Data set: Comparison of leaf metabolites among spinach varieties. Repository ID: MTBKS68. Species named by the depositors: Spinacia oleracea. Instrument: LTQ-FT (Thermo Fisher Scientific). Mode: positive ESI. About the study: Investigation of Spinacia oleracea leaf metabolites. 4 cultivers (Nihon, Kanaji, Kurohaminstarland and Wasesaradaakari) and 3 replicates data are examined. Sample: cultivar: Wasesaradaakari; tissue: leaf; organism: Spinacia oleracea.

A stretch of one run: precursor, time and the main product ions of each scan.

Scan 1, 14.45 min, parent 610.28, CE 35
195.11;14
196.12;6
236.14;7
237.18;4
365.23;7
366.18;11
368.03;8
369.15;9
397.19;51
398.19;100
436.17;10
437.26;9
448.15;53
449.17;99
577.31;5
578.28;35
592.34;5

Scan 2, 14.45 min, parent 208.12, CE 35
89.20;23
90.19;10
133.25;37
134.28;57
138.17;47
144.99;8
146.16;46
148.34;20
149.26;27
150.39;14
151.21;49
152.22;90
162.19;41
166.12;32
167.09;78
179.19;7
180.26;33
184.85;47
187.10;21
190.26;100
198.67;28
199.30;11

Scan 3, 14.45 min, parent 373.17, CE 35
165.11;13
350.27;100
364.66;4

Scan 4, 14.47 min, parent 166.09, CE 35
120.21;100
149.20;4

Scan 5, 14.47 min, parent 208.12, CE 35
89.15;7
107.30;6
131.36;6
133.23;23
134.17;40
137.71;10
138.34;30
146.06;31
147.33;9
149.04;31
151.23;63
152.31;73
162.17;26
163.23;5
166.30;37
167.17;36
180.08;28
184.83;23
187.38;21
190.11;100
191.15;5
198.84;23

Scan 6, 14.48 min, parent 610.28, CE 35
195.23;18
196.16;5
236.19;7
237.29;4
365.13;8
366.27;13
368.22;7
369.24;11
397.19;60
398.19;100
436.20;11
437.11;13
448.16;69
449.28;97
577.52;10
578.35;28
592.35;4

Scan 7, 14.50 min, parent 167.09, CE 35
120.29;24
121.23;100
150.11;5

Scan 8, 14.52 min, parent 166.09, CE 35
120.21;100
149.15;6

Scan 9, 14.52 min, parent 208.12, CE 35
89.30;19
90.18;9
133.10;15
134.30;51
138.16;32
146.09;56
149.21;17
151.25;89
152.25;71
162.12;29
166.34;33
167.23;38
176.94;8
177.96;9
180.28;17
184.80;16
186.96;17
189.58;15
190.24;100
191.21;29
192.70;13
198.85;26

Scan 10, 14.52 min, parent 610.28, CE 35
195.08;12
196.22;5
236.21;5
237.21;6
365.16;6
366.20;13
368.31;9
369.29;9
397.24;49
398.30;97
436.14;6
437.14;13
448.26;49
449.21;100
578.31;34
593.29;5

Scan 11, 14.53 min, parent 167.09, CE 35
120.29;28
121.23;100
150.09;5

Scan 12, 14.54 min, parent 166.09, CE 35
120.21;100
149.17;4
